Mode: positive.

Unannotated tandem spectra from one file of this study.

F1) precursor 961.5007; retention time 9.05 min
481.2549   41
482.2578   6
615.4264   37
616.4289   14
633.4354   32
634.4379   14
759.5031   100
760.5057   50
761.5119   17

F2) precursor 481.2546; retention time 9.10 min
480.2946   100
481.2979   35

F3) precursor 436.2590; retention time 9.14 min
436.2591   100

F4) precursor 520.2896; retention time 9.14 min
441.2836   100
442.2872   26

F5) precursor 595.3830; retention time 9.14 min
441.2836   3
448.3048   100
449.3081   25
450.3110   4

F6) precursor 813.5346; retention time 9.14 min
441.2836   17
442.2872   4
520.2896   62
521.2928   25
522.2952   5
538.3004   100
539.3037   30
540.3061   7
577.3731   5
595.3830   34
596.3864   20

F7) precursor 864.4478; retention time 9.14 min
520.2896   62
521.2928   25
522.2952   5
538.3004   100
539.3037   30
540.3061   7
813.5345   19
814.5372   12

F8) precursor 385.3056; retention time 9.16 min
385.3057   100

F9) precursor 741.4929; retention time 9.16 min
365.2311   50
366.2342   11
391.2469   69
392.2501   21
423.2729   45
424.2772   8
441.2836   100
442.2872   26

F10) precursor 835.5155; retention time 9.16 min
741.4929   9
742.4965   3
795.5235   100
796.5267   60
797.5299   19
798.5328   4

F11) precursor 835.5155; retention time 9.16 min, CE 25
208.8759   1
375.2477   1
377.2290   1
437.2500   3
471.2545   1
481.2763   3
493.3115   1
655.4136   1
673.4294   1
699.4411   1
719.4805   1
723.4799   1
737.4927   2
755.5060   4
767.4693   1
773.5143   2
781.4856   1
785.4778   1
799.4943   4
803.4946   1
817.5043   10
835.5154   100

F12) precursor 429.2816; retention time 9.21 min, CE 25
387.2344   5
429.2814   100

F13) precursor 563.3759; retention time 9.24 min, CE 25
70.0657   1
563.3759   100

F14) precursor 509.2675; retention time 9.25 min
464.2995   100
465.3029   22

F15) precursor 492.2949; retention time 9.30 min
484.2659   100
485.2706   27

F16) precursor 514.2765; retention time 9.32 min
484.2659   28
485.2706   7
488.2973   100
489.2998   29
492.2949   61
493.2979   23

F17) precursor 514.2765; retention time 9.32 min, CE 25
70.0654   1
86.0966   1
120.0811   1
317.2079   1
359.2184   17
514.2769   100

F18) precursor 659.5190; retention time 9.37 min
352.2450   100
353.2491   19

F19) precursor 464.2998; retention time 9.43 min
462.2841   100

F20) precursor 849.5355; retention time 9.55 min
590.3640   57
591.3651   20
761.5182   100
762.5229   54
763.5284   15

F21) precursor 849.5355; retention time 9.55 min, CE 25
96.8857   1
377.2292   1
379.2100   1
391.2452   1
437.2495   2
451.2655   2
467.2614   2
481.2768   2
493.3152   1
495.2915   4
511.2867   2
687.4413   1
705.4547   1
717.4521   1
755.5084   1
769.5210   1
775.4962   1
781.4868   1
787.5323   2
795.4968   1
799.4906   1
813.5112   2
817.4999   4
831.5206   7
849.5300   100

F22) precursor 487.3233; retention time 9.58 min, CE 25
445.2761   6
487.3239   100

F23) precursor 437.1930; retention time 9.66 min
437.1931   100

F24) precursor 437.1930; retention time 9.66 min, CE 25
70.0654   1
96.8842   1
303.1195   3
437.1926   100

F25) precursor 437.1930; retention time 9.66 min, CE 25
70.0657   2
96.8866   1
121.0646   1
303.1191   2
437.1915   100

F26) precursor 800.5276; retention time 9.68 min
363.2158   100
364.2191   24
605.3866   29
606.3892   10
615.4247   47
616.4272   17
709.4669   31
710.4693   12

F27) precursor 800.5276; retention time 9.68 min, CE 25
88.9398   1
88.9427   1
88.9486   4
200.1272   1
368.2545   1
386.2675   1
437.2496   4
638.4410   1
664.4498   1
682.4617   1
688.4937   1
702.5062   2
720.5150   5
732.4772   1
738.5237   5
750.4886   1
764.5034   4
782.5135   11
800.5236   100

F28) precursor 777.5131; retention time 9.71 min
363.2158   65
364.2191   16
373.2367   33
374.2397   10
381.2263   14
382.2287   3
391.2471   54
392.2494   18
395.2411   9
401.2688   6
405.2627   21
406.2676   4
409.2577   20
410.2614   4
413.2526   23
414.2555   4
437.2877   4
439.2686   20
440.2715   5
441.2839   100
442.2874   32
443.2897   6
455.2993   56
456.3026   18
605.3866   19
606.3892   6
615.4247   30
616.4272   11

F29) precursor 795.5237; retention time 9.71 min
363.2158   20
364.2191   5
405.2626   4
409.2575   5
413.2526   7
439.2686   6
441.2839   31
442.2874   10
455.2993   17
456.3026   5
605.3866   6
777.5131   100
778.5148   50
779.5208   16
780.5291   4

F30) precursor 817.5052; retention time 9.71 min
347.2209   5
363.2158   20
364.2191   5
405.2626   4
409.2575   5
413.2526   7
439.2686   6
441.2839   31
442.2874   10
455.2993   17
456.3026   5
605.3866   6
615.4247   9
616.4272   3
709.4669   6
777.5131   100
778.5148   50
779.5208   16
780.5291   4
795.5237   97
796.5267   47
797.5293   15
798.5319   4
800.5268   10
801.5303   6

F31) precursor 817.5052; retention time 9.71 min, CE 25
403.2446   1
437.2501   3
453.2460   1
497.2698   1
509.3089   1
655.4161   1
673.4301   1
699.4395   1
705.4697   1
719.4843   1
723.4783   1
737.4943   2
755.5043   4
767.4671   1
781.4831   2
785.4793   1
799.4938   7
817.5049   100

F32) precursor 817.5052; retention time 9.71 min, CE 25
391.2453   1
437.2498   2
453.2449   6
509.3065   1
663.4229   1
681.4312   1
699.4430   1
719.4843   2
737.4951   4
755.5049   2
763.4745   1
767.4650   1
781.4839   7
799.4941   14
817.5051   100

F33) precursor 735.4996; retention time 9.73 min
735.5004   100

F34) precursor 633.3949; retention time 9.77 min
561.3787   100
562.3810   28

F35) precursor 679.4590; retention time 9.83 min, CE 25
70.0657   1
679.4585   100

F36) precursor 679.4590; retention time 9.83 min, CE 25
169.8621   1
679.4586   100

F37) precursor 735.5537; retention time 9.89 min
523.3835   47
524.3869   13
540.4099   8
545.3652   100
546.3686   32
547.3713   7

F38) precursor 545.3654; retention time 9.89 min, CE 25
503.3178   4
545.3652   100

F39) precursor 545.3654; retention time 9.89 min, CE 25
503.3177   3
545.3652   100

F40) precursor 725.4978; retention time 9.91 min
347.2210   25
348.2248   7
361.2362   4
365.2316   89
366.2350   19
373.2367   71
374.2401   19
379.2473   24
380.2517   8
391.2472   100
392.2502   27
393.2529   4
405.2629   39
406.2656   9
409.2614   22
410.2640   6
419.2789   5
423.2733   99
424.2765   25
567.4039   14
568.4070   5
581.4200   12
582.4229   5
599.4301   63
600.4336   28
601.4371   6
617.4401   56
618.4435   24
619.4448   6
693.4736   24
694.4756   12
695.4785   4
707.4888   10
708.4894   7
711.4819   28
712.4840   12
